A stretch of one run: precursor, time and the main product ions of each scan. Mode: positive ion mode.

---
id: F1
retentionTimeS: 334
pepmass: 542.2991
moz: [124.9984, 130.9791, 133.0871, 148.0051, 168.9748, 184.0744, 195.0316, 218.1268, 245.0688, 255.2097, 283.1517, 368.2173, 406.1973, 416.2967, 417.2791, 418.2813, 435.2857, 438.3403, 460.3083, 480.4869, 524.2809, 539.2651, 542.2930]
abundance: [65, 48, 58, 1000, 52, 313, 61, 51, 49, 48, 56, 80, 57, 419, 506, 217, 65, 56, 51, 81, 99, 54, 638]

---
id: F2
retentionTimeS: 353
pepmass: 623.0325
moz: [287.9493, 289.9448, 291.9380, 331.9545, 351.9610, 353.9566, 373.9651, 393.9712, 395.9665, 413.9763, 415.9727, 455.9865, 457.9877, 475.9925, 477.9891, 540.0064, 541.0093, 558.0172, 623.0321]
abundance: [42, 65, 45, 102, 84, 56, 47, 232, 45, 146, 132, 173, 44, 226, 375, 1000, 134, 306, 989]

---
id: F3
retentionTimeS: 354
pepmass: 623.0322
moz: [269.9366, 289.9439, 331.9542, 351.9619, 353.9570, 373.9658, 393.9715, 413.9760, 415.9713, 455.9866, 457.9849, 475.9933, 477.9898, 478.9869, 540.0062, 541.0084, 558.0164, 559.0178, 623.0316]
abundance: [40, 83, 109, 67, 42, 46, 221, 170, 119, 185, 61, 203, 401, 40, 1000, 124, 316, 53, 996]

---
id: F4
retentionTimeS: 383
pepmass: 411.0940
moz: [130.0537, 152.9774, 167.0570, 169.0319, 169.0520, 171.0444, 189.0858, 192.9907, 208.0318, 210.0285, 223.0677, 224.0662, 225.0454, 226.0461, 227.0395, 228.0411, 229.0422, 243.0512, 299.0596, 300.0642, 301.0676, 365.9960, 411.0949]
abundance: [13, 12, 25, 20, 14, 15, 12, 12, 19, 15, 44, 33, 64, 32, 97, 57, 30, 11, 12, 12, 36, 12, 1000]

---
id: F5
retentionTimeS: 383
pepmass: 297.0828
moz: [225.0430, 227.0266, 248.9958, 265.0175, 266.0234, 266.9991, 268.0006, 269.0014, 281.0531, 282.0539, 283.0313, 284.0309, 285.0319]
abundance: [242, 47, 71, 137, 53, 507, 150, 55, 216, 53, 1000, 239, 102]

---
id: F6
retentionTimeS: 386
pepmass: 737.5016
moz: [184.0728, 342.3245, 713.9703, 737.5037]
abundance: [124, 27, 26, 1000]

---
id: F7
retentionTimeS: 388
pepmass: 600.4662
moz: [131.0845, 133.0844, 133.9680, 134.0886, 163.0748, 167.0795, 177.1150, 178.1152, 179.1226, 184.0744, 199.0215, 217.0320, 218.0355, 219.0329, 221.1404, 239.1484, 240.1501, 261.2596, 281.9362, 327.2025, 367.3297, 386.3536, 415.2547, 416.2538, 520.3576]
abundance: [47, 622, 48, 113, 58, 48, 330, 99, 53, 55, 378, 1000, 75, 68, 102, 71, 55, 48, 50, 71, 57, 62, 515, 125, 47]

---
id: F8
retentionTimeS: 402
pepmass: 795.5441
moz: [176.9642, 184.0718, 231.0208, 253.0172, 413.0926, 540.0069, 711.9301, 729.9385, 795.5402]
abundance: [55, 817, 53, 48, 51, 72, 69, 70, 1000]

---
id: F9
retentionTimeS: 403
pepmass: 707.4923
moz: [124.9993, 133.0832, 179.1195, 184.0729, 185.0756, 186.0817, 252.8842, 339.2170, 346.8674, 376.8858, 594.2659, 622.0370, 644.0098, 645.0148, 707.4905]
abundance: [7, 12, 7, 180, 32, 10, 9, 9, 8, 8, 7, 8, 17, 9, 1000]

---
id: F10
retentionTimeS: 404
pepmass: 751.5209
moz: [177.1106, 184.0735, 185.0770, 189.0293, 321.1303, 407.2715, 570.5862, 749.4626, 751.5181]
abundance: [16, 278, 17, 18, 15, 15, 15, 17, 1000]

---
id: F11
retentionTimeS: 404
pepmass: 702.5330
moz: [133.0858, 177.1114, 184.0736, 185.0758, 239.1467, 503.3015, 644.0137]
abundance: [191, 114, 1000, 44, 51, 105, 64]

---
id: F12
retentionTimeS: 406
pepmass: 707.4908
moz: [177.1118, 184.0738, 185.0792, 186.0768, 204.0913, 643.9990, 707.4929]
abundance: [54, 1000, 65, 50, 60, 56, 832]

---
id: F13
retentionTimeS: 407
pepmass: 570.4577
moz: [133.0869, 134.0895, 177.1118, 178.1187, 184.0753, 195.1225, 221.1366, 239.1523, 283.1744, 327.2012, 371.2303, 372.2328, 453.2229, 509.2788, 531.2685, 532.2698]
abundance: [1000, 219, 616, 73, 45, 53, 117, 54, 147, 86, 525, 43, 47, 86, 263, 87]

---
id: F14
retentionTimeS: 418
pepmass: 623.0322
moz: [125.9918, 287.9484, 289.9439, 290.9270, 291.9397, 331.9543, 351.9594, 353.9593, 373.9654, 393.9721, 413.9777, 415.9716, 455.9887, 457.9825, 475.9939, 477.9893, 478.9859, 540.0068, 541.0073, 558.0178, 559.0278, 623.0313]
abundance: [39, 46, 74, 46, 40, 109, 82, 39, 46, 202, 185, 126, 188, 80, 233, 395, 45, 937, 114, 348, 43, 1000]

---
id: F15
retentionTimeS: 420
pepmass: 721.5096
moz: [148.0014, 184.0734, 191.1444, 721.5067]
abundance: [20, 194, 21, 1000]

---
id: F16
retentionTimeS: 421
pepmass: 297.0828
moz: [225.0435, 226.0468, 227.0229, 248.9860, 265.0188, 266.0205, 266.9998, 268.0013, 268.9995, 281.0508, 282.0541, 283.0311, 284.0315, 285.0263]
abundance: [246, 43, 83, 74, 172, 58, 533, 123, 71, 169, 45, 1000, 259, 170]

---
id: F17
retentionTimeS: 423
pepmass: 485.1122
moz: [167.0523, 207.0321, 209.0274, 223.0647, 224.0648, 225.0445, 226.0452, 227.0404, 228.0399, 229.0293, 268.9978, 270.9764, 281.0524, 283.0454, 284.0410, 285.0197, 286.0148, 287.0112, 299.0626, 300.0594, 301.0580, 302.0607, 303.0557, 339.2675, 357.0747, 358.0656, 485.1127]
abundance: [8, 11, 7, 68, 44, 143, 62, 181, 30, 16, 9, 11, 23, 17, 11, 9, 12, 13, 81, 50, 132, 64, 29, 7, 25, 10, 1000]

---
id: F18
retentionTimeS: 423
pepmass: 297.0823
moz: [225.0433, 226.0471, 248.9877, 265.0234, 266.9994, 267.9987, 268.9926, 281.0511, 282.0539, 283.0298, 284.0330, 285.0238]
abundance: [452, 124, 49, 95, 421, 118, 69, 126, 80, 1000, 238, 157]

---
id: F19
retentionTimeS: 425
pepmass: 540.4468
moz: [99.1152, 133.0870, 134.0940, 177.1134, 178.1147, 184.0761, 221.1396, 222.1462, 239.1542, 256.2605, 283.1733, 327.2002, 328.1711, 328.2055, 540.4482]
abundance: [60, 1000, 138, 524, 88, 92, 98, 66, 55, 70, 149, 816, 57, 208, 75]

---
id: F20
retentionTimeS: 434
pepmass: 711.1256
moz: [111.0770, 184.0736, 223.0669, 323.0396, 356.0764, 360.0244, 371.0941, 419.3098, 483.1415, 633.4369, 711.1277]
abundance: [87, 254, 83, 54, 43, 57, 62, 45, 49, 52, 1000]

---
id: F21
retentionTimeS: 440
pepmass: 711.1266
moz: [97.0611, 184.0715, 205.9838, 223.0573, 225.0690, 277.0999, 285.0174, 299.0692, 331.2085, 357.0490, 361.0294, 555.3486, 622.0324, 693.1329, 694.1293, 711.1266]
abundance: [37, 56, 33, 29, 40, 32, 33, 42, 29, 29, 71, 35, 29, 33, 36, 1000]

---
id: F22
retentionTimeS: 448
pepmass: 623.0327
moz: [269.9367, 287.9474, 289.9449, 291.9391, 331.9534, 333.9501, 351.9599, 353.9558, 393.9691, 395.9662, 413.9775, 415.9734, 455.9887, 475.9946, 477.9894, 478.9906, 540.0052, 541.0078, 558.0165, 623.0316]
abundance: [44, 45, 62, 44, 100, 52, 94, 58, 201, 60, 172, 142, 183, 220, 350, 61, 1000, 106, 337, 980]

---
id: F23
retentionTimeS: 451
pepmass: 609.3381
moz: [175.1327, 184.0723, 285.0134, 368.1117, 607.3640, 609.3368]
abundance: [93, 270, 46, 44, 53, 1000]

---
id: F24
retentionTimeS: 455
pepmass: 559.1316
moz: [167.0575, 207.0342, 223.0630, 224.0632, 225.0461, 226.0473, 227.0422, 228.0281, 267.9987, 268.9972, 270.9803, 282.0474, 283.0514, 285.0098, 286.0098, 287.0071, 288.0093, 299.0597, 300.0639, 301.0595, 302.0590, 303.0206, 303.0648, 304.0211, 305.0178, 355.0693, 356.0701, 357.0678, 358.0705, 359.0641, 361.0269, 371.0982, 372.1021, 373.0940, 375.0778, 559.1308]
abundance: [6, 9, 76, 33, 81, 42, 49, 6, 6, 10, 6, 7, 11, 29, 23, 55, 14, 52, 43, 81, 25, 12, 5, 6, 13, 27, 36, 90, 36, 15, 9, 6, 6, 9, 8, 1000]

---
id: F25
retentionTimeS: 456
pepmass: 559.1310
moz: [167.0582, 207.0312, 223.0647, 224.0643, 225.0454, 226.0441, 227.0410, 228.0414, 229.0324, 266.9993, 268.9967, 281.0511, 283.0476, 285.0098, 286.0107, 287.0072, 288.0078, 289.0063, 299.0633, 300.0628, 301.0604, 302.0616, 303.0199, 303.0618, 305.0191, 355.0702, 356.0707, 357.0686, 358.0681, 359.0677, 361.0265, 373.1038, 374.0916, 375.0800, 559.1311]
abundance: [10, 6, 67, 46, 76, 37, 61, 11, 8, 8, 7, 5, 11, 37, 26, 53, 14, 6, 52, 34, 69, 20, 11, 15, 19, 27, 29, 78, 37, 14, 10, 8, 7, 10, 1000]

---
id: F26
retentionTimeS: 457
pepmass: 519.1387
moz: [149.0451, 167.0552, 168.0566, 169.0498, 184.0703, 223.0663, 225.0406, 226.0414, 239.0921, 240.0958, 281.0490, 283.0345, 284.0288, 299.0621, 300.0600, 301.0563, 302.0574, 326.9652, 344.9774, 345.9747, 346.9774, 359.0256, 415.0371, 417.0189, 516.4123, 517.3719]
abundance: [103, 733, 107, 56, 72, 54, 195, 69, 206, 49, 218, 137, 65, 1000, 218, 136, 40, 69, 261, 83, 91, 130, 78, 45, 49, 44]

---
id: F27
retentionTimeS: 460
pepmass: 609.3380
moz: [166.0970, 184.0735, 185.0729, 283.2645, 283.2898, 609.3411]
abundance: [37, 164, 38, 83, 43, 1000]

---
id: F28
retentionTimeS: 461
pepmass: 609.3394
moz: [109.1037, 179.1346, 184.0750, 242.9477, 606.4488, 609.3398]
abundance: [44, 41, 411, 54, 48, 1000]

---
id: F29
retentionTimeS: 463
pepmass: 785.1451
moz: [184.0736, 185.0761, 785.1467]
abundance: [1000, 72, 301]

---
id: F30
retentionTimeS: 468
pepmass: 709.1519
moz: [125.0025, 167.0540, 184.0725, 185.0771, 186.0869, 192.9874, 223.0687, 233.0357, 300.0565, 356.0719, 357.0750, 707.1897, 709.1421]
abundance: [63, 94, 1000, 86, 48, 41, 68, 45, 71, 42, 50, 53, 455]

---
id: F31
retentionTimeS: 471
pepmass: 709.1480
moz: [167.0566, 184.0748, 185.0733, 223.0651, 225.0597, 285.0137, 355.0679, 356.0654, 357.0747, 358.0727, 359.0302, 365.2906, 369.0384, 373.0844, 430.0957, 643.3875, 706.5325, 707.1714, 709.1476]
abundance: [59, 1000, 138, 99, 73, 60, 55, 111, 161, 74, 63, 51, 41, 54, 64, 45, 40, 54, 493]

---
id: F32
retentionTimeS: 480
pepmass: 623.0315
moz: [289.9435, 329.9585, 331.9547, 351.9589, 393.9721, 395.9648, 413.9769, 415.9737, 455.9870, 457.9831, 475.9955, 477.9902, 478.9897, 540.0065, 541.0082, 558.0177, 620.0955, 621.0945, 623.0327]
abundance: [61, 41, 119, 87, 220, 40, 142, 155, 186, 61, 194, 350, 51, 1000, 97, 307, 52, 83, 808]

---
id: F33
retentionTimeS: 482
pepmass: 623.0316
moz: [287.9510, 289.9444, 291.9401, 331.9543, 333.9474, 351.9590, 353.9551, 393.9706, 395.9670, 413.9772, 415.9733, 455.9866, 457.9831, 475.9933, 477.9889, 478.9865, 540.0065, 541.0077, 558.0150, 559.0192, 621.0965, 623.0330]
abundance: [44, 70, 49, 170, 48, 96, 42, 269, 47, 154, 152, 200, 69, 218, 422, 54, 989, 118, 327, 48, 60, 1000]

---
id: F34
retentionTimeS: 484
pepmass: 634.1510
moz: [167.0530, 223.0629, 224.0649, 225.0593, 226.0453, 227.0381, 285.0107, 286.0095, 287.0082, 288.0084, 299.0634, 300.0594, 301.0600, 302.0604, 303.0195, 303.0586, 305.0161, 355.0703, 356.0705, 357.0676, 358.0696, 359.0666, 361.0250, 362.0262, 363.0282, 372.0971, 373.1004, 374.0911, 375.0790, 376.0867, 634.1504]
abundance: [9, 34, 23, 43, 19, 15, 22, 21, 30, 17, 32, 31, 51, 34, 11, 11, 12, 38, 65, 91, 71, 32, 29, 18, 16, 10, 20, 12, 16, 11, 1000]

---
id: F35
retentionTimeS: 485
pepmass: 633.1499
moz: [167.0557, 223.0636, 224.0651, 225.0556, 226.0449, 227.0403, 268.9946, 283.0490, 285.0106, 286.0103, 287.0069, 288.0090, 299.0625, 300.0627, 301.0595, 302.0599, 303.0210, 304.0201, 305.0181, 343.0164, 355.0699, 356.0708, 357.0684, 358.0685, 359.0287, 359.0645, 360.0306, 361.0264, 362.0267, 371.1016, 372.1015, 373.0966, 374.0895, 375.0826, 431.0874, 633.1495]
abundance: [15, 59, 30, 41, 18, 27, 6, 7, 39, 27, 46, 10, 49, 35, 57, 15, 9, 6, 12, 6, 54, 59, 125, 42, 21, 15, 17, 35, 12, 9, 9, 21, 11, 9, 11, 1000]

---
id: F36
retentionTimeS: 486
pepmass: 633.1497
moz: [167.0557, 169.0549, 223.0639, 224.0653, 225.0473, 226.0463, 227.0425, 228.0433, 267.9978, 285.0100, 286.0115, 287.0078, 288.0113, 299.0629, 300.0636, 301.0594, 302.0615, 303.0208, 303.0541, 304.0235, 305.0188, 343.0175, 355.0709, 356.0704, 357.0677, 358.0708, 359.0284, 359.0667, 360.0309, 361.0273, 362.0239, 373.0941, 375.0794, 376.0737, 431.0910, 633.1504]
abundance: [41, 20, 117, 64, 89, 43, 62, 14, 12, 96, 47, 76, 19, 103, 88, 116, 21, 26, 13, 24, 36, 15, 96, 84, 200, 70, 40, 16, 26, 67, 13, 38, 28, 13, 15, 1000]

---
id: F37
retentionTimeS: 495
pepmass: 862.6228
moz: [109.0996, 184.0715, 200.1284, 225.0640, 264.2695, 265.2919, 282.2806, 284.0005, 286.0167, 309.1578, 502.4958, 520.5106, 521.5167, 859.1599, 860.1661]
abundance: [46, 316, 50, 50, 147, 85, 109, 154, 57, 57, 60, 46, 63, 785, 1000]

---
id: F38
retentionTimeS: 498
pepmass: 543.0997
moz: [139.0456, 223.0620, 224.0679, 225.0526, 226.0601, 227.0396, 241.0870, 275.1716, 284.2931, 299.0628, 300.0627, 301.0622, 311.3045, 315.1485, 345.9707, 418.0404, 543.1011]
abundance: [26, 49, 31, 57, 35, 50, 25, 31, 25, 79, 42, 129, 49, 25, 35, 37, 1000]

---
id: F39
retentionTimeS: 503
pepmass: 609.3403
moz: [115.0850, 133.1082, 188.0329, 258.8235, 283.2644, 296.2582, 303.0162, 304.1529, 311.3022, 322.1638, 609.3403]
abundance: [42, 44, 48, 43, 49, 48, 104, 50, 67, 115, 1000]

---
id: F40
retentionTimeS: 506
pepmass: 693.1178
moz: [167.0602, 184.0741, 185.0721, 223.0636, 224.0708, 225.0565, 226.0446, 299.0644, 301.0585, 346.9689, 357.0738, 362.0241, 401.9857, 417.0384, 418.0341, 418.9992, 419.9963, 421.0002, 491.0505, 691.4977, 693.1140]
abundance: [18, 358, 34, 22, 19, 17, 15, 39, 19, 25, 15, 25, 16, 33, 26, 25, 18, 43, 23, 15, 1000]

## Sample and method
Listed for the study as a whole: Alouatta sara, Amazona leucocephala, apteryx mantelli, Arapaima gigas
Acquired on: maXis
Sample: order: ciconiiformes; material: gall bladder; method: positive ESI, C18, maXis qTOF; extract: methanol (100%)
Study: BileAcid - AnimalExtracts 88 positive
